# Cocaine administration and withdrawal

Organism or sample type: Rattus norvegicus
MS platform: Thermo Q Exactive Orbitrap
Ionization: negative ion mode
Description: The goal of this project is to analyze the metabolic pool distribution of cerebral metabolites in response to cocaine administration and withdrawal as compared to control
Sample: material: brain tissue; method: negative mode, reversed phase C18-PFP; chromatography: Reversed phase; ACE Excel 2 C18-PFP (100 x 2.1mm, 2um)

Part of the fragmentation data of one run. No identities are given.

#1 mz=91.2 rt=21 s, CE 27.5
91.0 = 100
70.9 = 10
59.0 = 6
88.9 = 4

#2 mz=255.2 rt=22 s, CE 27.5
236.9 = 100
255.2 = 24
238.3 = 9
245.9 = 7
233.0 = 5
183.0 = 5
245.3 = 5
211.2 = 4

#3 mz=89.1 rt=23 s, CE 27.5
89.0 = 100
59.0 = 1

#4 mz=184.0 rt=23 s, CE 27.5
164.9 = 100
89.0 = 57
139.1 = 51
68.9 = 21
108.8 = 19
100.9 = 10
153.1 = 10
140.1 = 9
125.1 = 9
163.0 = 8
137.1 = 7
165.8 = 6
155.2 = 6
141.1 = 5

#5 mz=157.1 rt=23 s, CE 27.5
157.1 = 100
113.0 = 10
138.9 = 9
138.1 = 1
110.9 = 1
115.2 = 1
128.1 = 1
95.0 = 1
70.9 = 1

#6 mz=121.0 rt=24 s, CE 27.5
120.9 = 100
77.0 = 3
92.9 = 1

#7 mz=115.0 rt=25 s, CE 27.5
115.0 = 100
97.1 = 1
70.9 = 1

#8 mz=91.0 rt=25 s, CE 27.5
91.0 = 100
71.0 = 9
58.9 = 5
89.0 = 5

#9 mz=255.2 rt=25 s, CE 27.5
236.8 = 100
211.2 = 18
237.9 = 14
255.1 = 13
246.6 = 6
210.2 = 6
137.2 = 5
193.0 = 4

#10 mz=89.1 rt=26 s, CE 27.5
89.0 = 100
88.1 = 13

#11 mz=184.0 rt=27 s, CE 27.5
139.2 = 100
165.1 = 86
89.0 = 55
140.1 = 26
166.0 = 16
92.0 = 15
109.1 = 15
154.9 = 11
56.9 = 11
69.0 = 10
167.1 = 10
122.1 = 8
140.9 = 6
101.0 = 4
137.2 = 4
184.2 = 4
93.0 = 4

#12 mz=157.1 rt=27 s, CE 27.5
157.0 = 100
138.9 = 9
113.0 = 6
128.9 = 1
86.8 = 1
110.8 = 1
101.0 = 1
84.0 = 1
128.1 = 1
102.1 = 1
70.9 = 1

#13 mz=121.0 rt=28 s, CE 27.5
120.9 = 100
77.0 = 5

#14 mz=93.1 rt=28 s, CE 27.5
92.9 = 100

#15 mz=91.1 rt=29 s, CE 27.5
91.0 = 100
71.0 = 9
58.9 = 6
89.0 = 4

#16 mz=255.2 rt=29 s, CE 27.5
237.0 = 100
255.1 = 48
236.3 = 30
211.1 = 26
245.9 = 20
237.8 = 17
239.4 = 10
180.1 = 9
213.1 = 9
158.1 = 5
245.0 = 4
233.0 = 4

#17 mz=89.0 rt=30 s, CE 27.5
88.9 = 100
88.0 = 5

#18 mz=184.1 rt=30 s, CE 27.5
139.1 = 100
164.8 = 49
89.0 = 46
125.1 = 21
155.0 = 16
140.1 = 14
109.2 = 12
92.9 = 12
68.9 = 9
165.8 = 9
120.9 = 9
113.2 = 8
101.1 = 8
82.7 = 7
95.1 = 7
123.0 = 6
85.0 = 6
141.2 = 5

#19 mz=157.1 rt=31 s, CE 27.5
157.1 = 100
113.0 = 9
138.9 = 3
138.0 = 3
111.1 = 1
87.0 = 1
110.0 = 1
99.1 = 1
95.1 = 1

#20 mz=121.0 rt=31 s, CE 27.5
121.0 = 100
76.9 = 7
101.0 = 2

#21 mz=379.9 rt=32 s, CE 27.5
282.0 = 100
362.0 = 15
158.9 = 11
336.2 = 10
283.1 = 7
361.1 = 5
335.2 = 5

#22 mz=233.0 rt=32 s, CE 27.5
145.0 = 100
171.0 = 20
215.1 = 5

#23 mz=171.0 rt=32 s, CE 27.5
127.0 = 100

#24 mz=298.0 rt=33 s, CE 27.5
280.1 = 100
157.0 = 28
236.1 = 17

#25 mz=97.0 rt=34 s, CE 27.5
97.0 = 100
78.9 = 1

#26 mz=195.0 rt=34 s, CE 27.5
177.0 = 100
96.9 = 6

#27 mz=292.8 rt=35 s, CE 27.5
195.0 = 100

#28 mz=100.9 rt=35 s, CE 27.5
101.1 = 100

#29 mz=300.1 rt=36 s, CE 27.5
199.0 = 100
282.0 = 85
97.0 = 50
264.0 = 10
184.0 = 7
201.0 = 7

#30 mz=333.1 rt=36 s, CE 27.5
152.9 = 100
241.0 = 60

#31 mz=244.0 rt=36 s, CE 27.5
96.9 = 100
145.9 = 72
199.6 = 69
181.9 = 59
181.2 = 19
168.0 = 4

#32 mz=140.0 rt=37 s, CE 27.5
78.9 = 100
139.9 = 58

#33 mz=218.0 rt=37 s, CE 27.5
168.1 = 100

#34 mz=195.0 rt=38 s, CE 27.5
128.9 = 100
177.0 = 30
158.9 = 15
99.0 = 5

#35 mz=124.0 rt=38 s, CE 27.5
124.1 = 100

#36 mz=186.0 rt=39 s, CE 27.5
166.9 = 100
167.9 = 55
166.0 = 40
140.9 = 37
147.1 = 30
148.0 = 29
92.0 = 25
124.0 = 24
123.1 = 14
116.1 = 12
165.1 = 12
88.0 = 12
104.0 = 11
118.1 = 11
146.0 = 10
135.0 = 10
91.1 = 10
149.0 = 9

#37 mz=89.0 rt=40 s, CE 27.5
89.0 = 100
71.0 = 2
58.9 = 1

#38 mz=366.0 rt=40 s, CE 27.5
179.0 = 100
184.9 = 40
186.1 = 25
276.1 = 14
320.8 = 10
280.9 = 7
310.8 = 7
282.0 = 5
270.9 = 5
161.0 = 5
305.9 = 4
246.1 = 4
304.8 = 4

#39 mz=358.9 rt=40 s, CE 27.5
273.9 = 100
273.1 = 44
275.0 = 36
221.0 = 27
289.2 = 13
314.9 = 12
341.2 = 7
170.9 = 7
297.0 = 7
314.1 = 6
242.1 = 5
290.0 = 5
235.2 = 5
249.0 = 4

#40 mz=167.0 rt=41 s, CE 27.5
166.9 = 100
123.9 = 43

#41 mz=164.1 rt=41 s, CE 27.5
100.0 = 100
62.8 = 66
164.0 = 17
145.0 = 6

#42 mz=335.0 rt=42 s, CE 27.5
167.1 = 100

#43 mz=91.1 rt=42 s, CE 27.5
91.1 = 100
89.0 = 3
71.0 = 3
59.1 = 2

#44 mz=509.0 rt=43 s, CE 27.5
166.9 = 100

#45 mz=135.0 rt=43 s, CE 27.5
90.9 = 100
135.0 = 7

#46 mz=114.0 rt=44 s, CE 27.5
114.1 = 100

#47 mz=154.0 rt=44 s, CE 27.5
154.0 = 100
136.0 = 26
137.1 = 25
109.0 = 3
110.0 = 2
93.0 = 2

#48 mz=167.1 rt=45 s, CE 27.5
166.9 = 100
124.0 = 33
107.0 = 7
101.9 = 3
125.0 = 2

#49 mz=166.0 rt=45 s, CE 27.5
166.0 = 100
123.9 = 14
106.9 = 5
101.9 = 1
149.1 = 1

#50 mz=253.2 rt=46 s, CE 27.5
178.9 = 100
160.9 = 49
101.0 = 42
143.0 = 38
119.0 = 35
89.0 = 32
112.9 = 25
150.8 = 14
90.9 = 13
130.9 = 13
148.9 = 7
87.0 = 7
125.0 = 5

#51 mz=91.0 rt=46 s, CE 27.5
91.0 = 100
71.0 = 4
59.1 = 3
89.0 = 2

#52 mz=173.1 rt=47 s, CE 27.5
131.1 = 100
156.1 = 10
173.1 = 8

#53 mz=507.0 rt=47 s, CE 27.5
253.1 = 100

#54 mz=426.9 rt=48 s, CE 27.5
173.0 = 100
131.1 = 7

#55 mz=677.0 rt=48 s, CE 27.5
503.1 = 100
341.0 = 51
424.9 = 17
280.8 = 5
221.0 = 5
323.2 = 4

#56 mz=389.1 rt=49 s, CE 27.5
372.1 = 100
164.9 = 50
285.0 = 34
328.0 = 16

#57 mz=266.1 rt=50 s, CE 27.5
222.1 = 100
178.0 = 8

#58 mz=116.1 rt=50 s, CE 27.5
116.0 = 100

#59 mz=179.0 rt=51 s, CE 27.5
179.0 = 100
136.0 = 29
137.0 = 2
134.9 = 2
161.1 = 2

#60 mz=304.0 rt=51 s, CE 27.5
224.0 = 100
225.1 = 9
222.0 = 6
149.0 = 4
